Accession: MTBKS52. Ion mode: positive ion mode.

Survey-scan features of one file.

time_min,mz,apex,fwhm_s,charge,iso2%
0.07,143.961,1.8e1,2,-,-
0.11,139.024,1.3e1,6,-,-
0.12,186.956,2.8e1,8,-,-
0.14,112.960,1.2e1,3,-,-
0.16,135.947,1.2e1,8,-,-
0.18,128.951,3.8e1,21,-,-
0.19,143.959,2.3e1,7,-,-
0.23,158.960,5.9e1,8,-,-
0.24,139.023,1.1e1,4,-,-
0.30,143.961,1.9e1,5,-,-
0.30,112.957,1.2e1,10,-,-
0.30,139.021,1.1e1,3,-,-
0.35,135.945,1.2e1,11,-,-
0.36,118.943,1.4e1,10,-,-
0.39,186.959,2.5e1,18,-,-
0.42,115.959,1.1e1,5,-,-
0.43,142.963,1.2e1,8,-,-
0.48,186.962,2.1e1,6,-,-
0.48,145.931,2.0e1,4,-,-
0.52,128.952,3.5e1,16,-,-
0.54,117.935,2.3e1,20,-,-
0.54,143.958,1.6e1,3,-,-
0.55,130.969,3.7e1,8,-,-
0.55,112.956,1.4e1,6,-,-
0.57,139.024,1.1e1,3,-,-
0.59,128.954,3.2e1,9,-,-
0.60,145.937,2.2e1,3,-,-
0.60,117.938,2.1e1,5,-,-
0.63,130.965,3.7e1,5,-,-
0.63,186.955,2.0e1,8,-,-
0.66,186.962,2.3e1,6,-,-
0.68,146.166,2.5e1,4,-,-
0.69,101.028,1.1e1,4,-,-
0.70,526.903,5.7e1,3,-,-
0.70,754.861,3.6e1,3,-,-
0.70,105.002,3.5e1,3,-,-
0.70,330.846,3.2e1,4,-,-
0.70,704.777,2.9e1,3,-,-
0.70,130.021,2.5e1,4,-,-
0.70,585.880,1.8e1,3,-,-
0.71,555.854,5.9e1,3,-,-
0.71,269.947,5.8e1,4,-,-
0.71,300.901,5.4e1,4,-,-
0.71,100.026,5.0e1,4,-,-
0.71,644.843,4.8e1,4,-,-
0.71,556.856,4.7e1,3,-,-
0.71,412.914,4.6e1,3,-,-
0.71,558.840,4.5e1,3,-,-
0.71,117.947,4.4e1,4,-,-
0.71,301.896,4.2e1,3,-,-
0.71,481.854,4.2e1,3,-,-
0.71,615.847,3.2e1,3,1,-
0.71,586.821,3.1e1,3,-,-
0.71,786.804,2.9e1,3,-,-
0.71,185.960,2.8e1,4,-,-
0.71,116.990,2.7e1,4,-,-
0.71,152.037,2.6e1,3,-,-
0.71,367.873,2.5e1,2,-,-
0.71,133.000,2.5e1,3,-,-
0.71,569.838,2.4e1,3,-,-
0.71,417.873,2.4e1,3,-,-
0.71,729.827,2.0e1,4,-,-
0.71,473.834,1.8e1,4,-,-
0.71,583.897,1.8e1,3,-,-
0.71,156.013,1.6e1,5,-,-
0.71,753.873,1.5e1,4,-,-
0.71,102.024,1.3e1,4,-,-
0.72,296.942,5.3e1,3,-,-
0.72,452.899,3.5e1,3,-,-
0.72,123.043,2.8e1,4,-,-
0.72,233.925,2.6e1,2,-,-
0.72,115.987,2.6e1,4,-,-
0.72,784.807,2.2e1,3,-,-
0.72,224.906,2.0e1,3,-,-
0.72,681.823,1.4e1,3,-,-
0.72,153.949,1.3e1,5,-,-
0.73,222.913,2.5e1,2,-,-
0.74,145.946,2.5e1,3,-,-
0.77,678.705,6.1e1,2,-,-
0.78,932.582,6.1e1,3,-,-
0.78,530.746,5.5e1,3,-,-
0.78,1420.345,4.7e1,2,-,-
0.78,1453.328,4.1e1,2,-,-
0.79,1165.440,6.1e1,3,-,-
0.79,1462.296,6.1e1,2,-,-
0.79,1004.504,5.2e1,3,1,-
0.79,1252.400,5.2e1,2,-,-
0.79,1119.462,5.2e1,2,-,-
0.79,1285.394,5.0e1,3,-,-
0.79,957.539,5.0e1,3,-,-
0.79,866.601,5.0e1,3,-,-
0.79,1333.381,3.8e1,3,-,-
0.79,1430.306,3.6e1,2,-,-
0.84,133.061,2.3e1,3,-,-
0.84,109.028,1.2e1,4,-,-
0.87,118.086,5.1e1,2,-,-
0.87,252.978,3.5e1,3,-,-
0.88,203.051,4.1e1,3,-,-
0.90,249.041,5.4e1,4,-,-
0.90,513.119,2.0e1,3,-,-
0.92,111.044,6.1e1,2,-,-
0.94,696.215,6.2e1,3,-,-
0.94,677.180,6.2e1,2,-,-
0.94,652.230,6.1e1,3,-,-
0.94,324.058,5.6e1,3,-,-
0.94,115.040,4.6e1,4,-,-
0.95,1080.265,6.2e1,3,-,-
0.95,134.045,5.7e1,6,-,-
0.95,261.035,5.5e1,7,-,-
0.95,1027.353,5.5e1,2,-,-
0.95,364.064,5.1e1,3,-,-
0.95,541.637,3.3e1,3,-,-
0.95,204.085,3.1e1,3,-,-
0.95,1112.849,2.9e1,2,-,-
0.95,1226.370,2.6e1,2,-,-
0.95,120.066,1.7e1,3,-,-
0.96,1067.312,5.7e1,3,-,-
0.96,1049.314,5.3e1,3,-,-
0.96,448.164,4.5e1,3,-,-
0.96,631.147,3.9e1,3,-,-
0.96,485.113,3.4e1,3,-,-
0.96,867.776,3.3e1,4,-,-
0.96,664.118,2.8e1,3,-,-
0.96,577.096,4.9e1,4,-,-
0.96,673.171,4.4e1,3,-,-
0.96,354.105,3.0e1,5,-,-
0.96,477.159,2.7e1,2,-,-
0.97,776.120,4.5e1,3,-,-
0.97,797.128,4.2e1,4,-,-
0.97,1543.364,3.2e1,3,-,-
0.97,741.146,2.1e1,3,-,-
0.97,102.055,1.7e1,6,-,-
0.98,836.129,4.4e1,6,-,-
0.99,275.992,5.5e1,9,-,-
0.99,837.133,4.6e1,4,-,-
0.99,531.058,2.9e1,3,-,-
0.99,501.027,2.5e1,4,-,-
1.00,874.086,2.2e1,3,-,-
1.00,433.014,1.8e1,4,-,-
1.00,210.947,1.6e1,3,-,-
1.00,530.060,1.4e1,5,-,-
1.01,499.117,2.7e1,5,-,-
1.01,230.988,2.4e1,8,-,-
1.01,494.009,1.9e1,3,-,-
1.03,495.011,4.1e1,7,-,-
1.05,487.038,1.1e1,5,-,-
1.06,128.948,1.4e1,3,-,-
1.07,366.111,1.6e1,5,-,-
1.07,143.033,1.3e1,5,-,-
1.07,185.008,3.6e1,9,-,-
1.07,361.974,1.5e1,3,-,-
1.08,261.052,2.5e1,9,-,-
1.08,139.039,1.7e1,5,-,-
1.09,558.081,1.1e1,5,-,-
1.10,277.974,5.5e1,4,-,-
1.10,322.962,2.9e1,6,-,-
1.10,115.035,1.8e1,4,-,-
1.11,334.970,1.8e1,5,-,-
1.12,229.972,1.4e1,4,-,-
1.12,147.074,2.5e1,8,-,-
1.13,361.992,2.1e1,4,-,-
1.14,139.035,2.4e1,6,-,-
1.15,362.997,3.2e1,7,-,-
1.16,130.967,2.4e1,4,-,-
1.17,325.044,3.4e1,3,-,-
1.17,265.018,1.6e1,7,-,-
1.17,358.948,1.2e1,3,-,-
1.19,141.958,3.5e1,8,-,-
1.20,129.022,1.5e1,7,-,-
1.21,115.040,2.2e1,8,-,-
1.23,141.963,3.7e1,5,-,-
1.23,128.953,2.5e1,8,-,-
1.23,247.047,4.4e1,4,-,-
1.23,514.126,1.9e1,4,-,-
1.23,259.967,1.9e1,7,-,-
1.24,365.110,4.6e1,4,-,-
1.25,174.075,1.7e1,3,-,-
1.26,152.056,2.8e1,8,-,-
1.29,247.041,4.1e1,9,-,-
1.29,460.200,2.7e1,3,-,-
1.29,145.965,1.6e1,4,-,-
1.29,101.022,1.8e1,5,-,-
1.30,261.057,5.6e1,19,-,-
1.30,308.093,5.2e1,3,-,-
1.30,136.063,4.5e1,5,-,-
1.30,145.969,1.5e1,3,-,-
1.31,136.060,4.0e1,5,-,-
1.31,386.024,2.3e1,5,-,-
1.32,364.065,5.1e1,4,-,-
1.33,161.092,5.7e1,3,-,-
1.33,124.039,2.8e1,4,-,-
1.34,451.056,1.6e1,4,-,-
1.34,118.089,1.1e1,3,-,-
1.35,130.968,2.2e1,9,-,-
1.35,111.029,1.2e1,8,-,-
1.36,125.024,1.9e1,3,-,-
1.37,242.990,6.2e1,4,-,-
1.38,189.036,2.0e1,11,-,-
1.38,130.052,1.7e1,5,-,-
1.39,273.940,1.3e1,4,-,-
1.40,128.952,2.4e1,9,-,-
1.40,277.025,2.9e1,6,-,-
1.40,158.965,2.8e1,5,-,-
1.40,191.017,1.9e1,4,-,-
1.41,145.012,1.6e1,5,-,-
1.41,286.982,1.3e1,5,-,-
1.41,406.151,1.3e1,3,-,-
1.41,229.156,1.2e1,5,-,-
1.42,435.968,1.4e1,6,-,-
1.42,111.024,1.3e1,4,-,-
1.43,102.052,1.1e1,3,-,-
1.44,104.053,3.3e1,4,-,-
1.44,175.024,2.2e1,5,-,-
1.44,151.056,1.6e1,3,-,-
1.44,349.062,1.3e1,5,-,-
1.45,158.962,2.5e1,8,-,-
1.46,261.062,3.5e1,11,-,-
1.46,404.973,1.3e1,6,-,-
1.47,464.991,2.6e1,3,-,-
1.47,189.040,2.1e1,5,-,-
1.48,405.983,6.1e1,3,-,-
1.48,222.062,6.0e1,4,-,-
1.48,143.033,5.4e1,3,1,-
1.48,123.007,2.9e1,3,-,-
1.48,293.574,2.5e1,3,-,-
1.48,643.174,1.9e1,6,-,-
1.49,247.132,5.1e1,3,-,-
1.49,673.178,5.0e1,3,-,-
1.49,406.141,4.9e1,5,-,-
1.49,322.582,3.6e1,3,-,-
1.49,338.178,2.9e1,3,-,-
1.49,436.987,1.5e1,3,-,-
1.49,320.147,1.3e1,3,-,-
1.50,337.589,5.2e1,4,-,-
1.50,147.030,4.8e1,4,-,-
1.50,452.985,2.5e1,4,-,-
1.50,683.931,1.7e1,3,1,-
1.50,323.088,1.7e1,5,-,-
1.50,874.959,1.5e1,2,-,-
1.50,287.971,3.6e1,5,-,-
1.50,175.112,2.2e1,6,-,-
1.50,435.974,1.4e1,3,-,-
1.51,335.943,2.5e1,4,-,-
1.52,346.126,2.7e1,3,-,-
1.52,256.129,2.0e1,5,-,-
1.52,143.955,1.4e1,4,-,-
1.55,128.954,2.5e1,6,-,-
1.55,104.106,2.2e1,4,-,-
1.56,113.965,3.2e1,8,-,-
1.56,188.092,2.2e1,4,-,-
1.56,130.969,2.8e1,6,-,-
1.57,130.051,4.1e1,6,-,-
1.57,158.961,3.7e1,11,-,-
1.57,130.966,2.7e1,6,-,-
1.61,141.958,4.7e1,4,-,-
1.61,158.964,3.9e1,6,-,-
1.62,170.084,2.1e1,6,-,-
1.62,104.109,1.4e1,13,-,-
1.63,128.951,2.6e1,3,-,-
1.63,114.972,1.6e1,7,-,-
1.65,147.051,1.6e1,5,-,-
1.67,166.057,2.9e1,5,-,-
1.67,113.963,2.4e1,4,-,-
1.67,323.089,1.1e1,4,-,-
1.67,117.938,1.1e1,3,-,-
1.68,115.038,1.3e1,4,-,-
1.69,127.039,1.5e1,7,-,-
1.70,121.065,2.0e1,7,-,-
1.70,229.026,1.2e1,4,-,-
1.71,113.965,2.3e1,5,-,-
1.71,129.019,1.3e1,5,-,-
1.72,124.046,2.4e1,9,-,-
1.72,145.932,1.3e1,5,-,-
1.73,141.961,5.2e1,21,-,-
1.73,643.170,3.1e1,9,-,-
1.73,322.581,2.5e1,8,-,-
1.74,186.963,1.4e1,5,-,-
1.75,130.966,2.7e1,17,-,-
1.75,148.059,1.2e1,8,-,-
1.76,128.953,3.0e1,16,-,-
1.77,117.935,1.6e1,6,-,-
1.77,114.968,1.4e1,5,-,-
1.77,212.055,1.1e1,4,-,-
1.78,330.057,2.8e1,4,-,-
1.78,538.123,1.8e1,6,-,-
1.78,145.928,1.4e1,8,-,-
1.81,643.161,4.9e1,3,-,-
1.82,323.087,2.5e1,9,2,-
1.82,385.078,1.6e1,3,-,-
1.83,514.124,2.8e1,18,-,-
1.84,143.956,1.2e1,4,-,-
1.85,267.060,1.5e1,4,-,-
1.86,143.961,1.2e1,4,-,-
1.87,229.154,4.6e1,7,-,-
1.88,119.050,5.2e1,4,-,-
1.88,261.056,2.3e1,4,-,-
1.89,166.061,5.7e1,4,-,-
1.89,666.071,5.3e1,3,-,-
1.89,130.049,4.4e1,4,-,-
1.89,298.567,3.6e1,5,-,-
1.89,538.121,3.1e1,7,-,-
1.89,189.958,3.0e1,4,-,-
1.89,205.119,1.6e1,3,-,-
1.89,355.074,5.8e1,3,-,-
1.89,594.158,1.1e1,3,-,-
1.90,241.154,3.9e1,11,-,-
1.93,130.969,2.8e1,5,-,-
1.93,189.122,1.5e1,3,-,-
1.94,169.014,3.5e1,3,-,-
1.94,142.050,2.5e1,3,-,-
1.94,158.961,5.0e1,4,-,-
1.94,170.046,4.3e1,4,-,-
2.00,229.152,2.8e1,3,-,-
2.00,237.091,1.2e1,4,-,-
2.01,130.967,3.5e1,6,-,-
2.04,116.070,2.6e1,5,-,-
2.04,112.957,1.3e1,5,-,-
2.05,139.022,1.1e1,4,-,-
2.07,186.079,1.4e1,3,-,-
2.09,128.955,3.7e1,5,-,-
2.11,145.930,1.5e1,6,-,-
2.11,111.024,1.3e1,5,-,-
2.11,241.158,1.9e1,6,-,-
2.12,114.971,1.4e1,6,-,-
2.20,481.106,1.6e1,2,-,-
2.21,259.070,1.3e1,3,-,-
2.22,568.147,2.7e1,3,-,-
2.22,114.968,1.2e1,12,-,-
2.24,114.973,1.2e1,5,-,-
2.25,128.953,4.7e1,24,-,-
2.25,114.968,1.2e1,12,-,-
2.26,186.956,2.2e1,7,-,-
2.27,275.111,4.1e1,2,-,-
2.28,203.140,3.5e1,2,-,-
2.28,209.045,1.5e1,3,-,-
2.31,356.016,3.6e1,5,-,-
2.31,538.123,2.5e1,4,-,-
2.31,109.028,1.9e1,2,-,-
2.31,145.930,1.4e1,6,-,-
2.32,141.056,1.9e1,3,-,-
2.37,139.029,1.9e1,4,-,-
2.37,325.095,1.6e1,6,-,-
2.38,179.047,1.6e1,6,-,-
2.38,271.080,1.7e1,6,-,-
2.42,130.967,4.9e1,31,-,-
2.42,114.974,1.1e1,4,-,-
2.44,111.021,1.9e1,12,-,-
2.48,141.962,3.9e1,4,-,-
2.49,141.958,3.8e1,5,-,-
2.49,114.969,1.4e1,3,-,-
2.50,111.024,1.7e1,5,-,-
2.52,186.955,2.0e1,7,-,-
2.53,279.099,2.4e1,3,-,-
2.56,103.054,4.7e1,2,-,-
2.56,745.368,1.7e1,5,-,-
2.57,338.101,2.4e1,6,-,-
2.59,137.059,2.2e1,4,-,-
2.60,111.021,2.6e1,15,-,-
2.62,114.972,1.1e1,3,-,-
2.65,382.174,2.7e1,4,-,-
2.66,369.997,4.3e1,3,-,-
2.66,112.961,1.2e1,2,-,-
2.67,261.042,2.2e1,2,-,-
2.68,355.098,3.0e1,4,-,-
2.68,171.061,1.7e1,2,-,-
2.69,130.967,4.9e1,72,-,-
2.69,141.959,3.3e1,26,-,-
2.69,186.960,2.4e1,5,-,-
2.71,441.153,2.6e1,4,-,-
2.71,308.094,5.5e1,8,-,-
2.72,221.125,4.5e1,3,-,-
2.72,422.157,1.7e1,4,-,-
2.74,201.120,1.2e1,4,-,-
2.75,112.959,1.5e1,8,-,-
2.78,404.146,5.2e1,3,-,-
2.79,260.161,2.4e1,3,-,-
2.79,322.210,1.8e1,4,-,-
2.80,113.965,5.3e1,80,-,-
2.81,114.971,1.3e1,3,-,-
2.81,115.965,1.3e1,6,-,-
2.82,128.954,4.1e1,4,-,-
2.87,132.100,1.5e1,4,-,-
2.87,339.079,1.3e1,3,-,-
2.88,158.006,1.2e1,5,-,-
2.92,360.209,1.9e1,5,-,-
2.92,114.968,1.5e1,7,-,-
2.93,476.173,2.0e1,4,-,-
2.93,350.068,1.8e1,4,-,-
2.94,342.216,4.1e1,2,-,-
2.94,135.103,2.0e1,2,-,-
2.94,112.962,1.2e1,2,-,-
2.97,128.950,4.5e1,4,-,-
3.03,261.128,1.5e1,4,-,-
3.03,146.063,1.5e1,2,-,-
3.04,450.160,1.2e1,2,-,-
3.08,141.958,3.7e1,3,-,-
3.08,231.170,3.2e1,4,-,-
3.09,197.999,1.7e1,3,-,-
3.11,229.154,4.5e1,7,-,-
3.14,116.067,1.2e1,3,-,-
